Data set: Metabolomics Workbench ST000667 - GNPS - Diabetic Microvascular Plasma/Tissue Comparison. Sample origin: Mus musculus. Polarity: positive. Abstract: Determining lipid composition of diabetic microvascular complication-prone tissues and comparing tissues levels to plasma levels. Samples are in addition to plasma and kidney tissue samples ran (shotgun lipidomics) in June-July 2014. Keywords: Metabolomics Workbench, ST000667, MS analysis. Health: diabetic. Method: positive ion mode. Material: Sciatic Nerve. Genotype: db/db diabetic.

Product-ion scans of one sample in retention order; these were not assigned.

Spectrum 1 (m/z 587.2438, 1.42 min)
<mass_to_charge>59.063 195.035 298.958 429.115 480.834 500.221 587.243</mass_to_charge>
<intensity>821 922 235 282 149 304 10000</intensity>

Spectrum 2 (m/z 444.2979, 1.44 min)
<mass_to_charge>59.063 121.076 133.098 151.098 347.318 364.339 427.284 427.327</mass_to_charge>
<intensity>1288 307 1289 1716 10000 6929 2886 2598</intensity>

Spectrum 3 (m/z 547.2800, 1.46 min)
<mass_to_charge>59.063 89.059 184.072 217.017 247.205 291.231 292.240 380.845 383.146 401.158 403.231 425.145 426.994 427.154 486.352 487.028 505.140 529.371 530.196 530.376 533.473 547.277</mass_to_charge>
<intensity>1628 277 847 303 263 327 406 341 751 335 988 302 577 289 185 300 282 1549 289 1608 193 10000</intensity>

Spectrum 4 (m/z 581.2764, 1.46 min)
<mass_to_charge>59.062 133.088 155.096 195.035 221.131 232.993 363.256 371.052 398.900 461.163 461.195 477.117 479.183 501.378 519.145 521.092 521.216 539.221 581.269</mass_to_charge>
<intensity>655 407 439 1333 262 1076 336 1188 1174 757 2145 770 579 10000 602 201 403 205 7402</intensity>

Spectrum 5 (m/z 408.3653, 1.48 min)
<mass_to_charge>149.021 149.034 149.043 153.193 195.033 195.125 207.033 208.032 211.007 223.062 225.061 269.231 283.050 299.070 299.089 363.311 373.108 391.116 391.271 391.296 391.346 408.367</mass_to_charge>
<intensity>3132 895 895 1815 1024 4609 3691 2114 1598 6450 6875 1203 8633 1902 2852 2096 1416 1450 2175 2175 2900 10000</intensity>

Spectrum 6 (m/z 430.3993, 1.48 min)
<mass_to_charge>59.062 269.167 285.176 395.297 413.244 413.310 415.243 430.400</mass_to_charge>
<intensity>6699 619 347 545 558 1464 839 10000</intensity>

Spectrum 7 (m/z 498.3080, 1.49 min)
<mass_to_charge>86.098 124.999 183.000 184.073 185.075 186.078 295.195 315.281 372.977 439.235 439.257 480.356 498.312</mass_to_charge>
<intensity>636 1380 1761 10000 5607 4206 942 365 2382 575 287 901 4764</intensity>

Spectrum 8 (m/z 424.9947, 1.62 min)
<mass_to_charge>85.030 133.087 172.983 184.069 239.148 298.952 321.208 364.980 394.749 407.336</mass_to_charge>
<intensity>208 520 888 611 8703 2336 1211 861 1342 10000</intensity>

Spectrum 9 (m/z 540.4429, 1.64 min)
<mass_to_charge>89.061 133.086 177.114 184.071 195.035 313.275 327.201 346.281 346.335 437.205 458.358 464.306 482.316 482.342 496.337 499.313 509.284 522.379 523.223 523.336 523.427 540.443</mass_to_charge>
<intensity>574 782 591 476 229 952 3130 348 348 6450 300 302 616 462 573 209 211 428 909 214 1364 10000</intensity>

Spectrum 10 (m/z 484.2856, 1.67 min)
<mass_to_charge>85.029 175.014 176.996 355.199 411.274 423.242 424.014 426.357 441.238 484.280</mass_to_charge>
<intensity>507 243 1647 2333 2019 377 378 7788 10000 9282</intensity>

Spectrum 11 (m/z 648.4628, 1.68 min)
<mass_to_charge>133.083 141.082 152.990 177.116 184.069 195.041 217.017 305.247 454.274 491.283 544.333 631.268 631.423 631.449 631.479 648.470</mass_to_charge>
<intensity>326 342 178 431 488 603 318 754 613 1265 1343 723 1331 1343 181 10000</intensity>

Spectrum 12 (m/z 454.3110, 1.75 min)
<mass_to_charge>282.279 313.274 393.242 436.283</mass_to_charge>
<intensity>909 10000 791 2818</intensity>
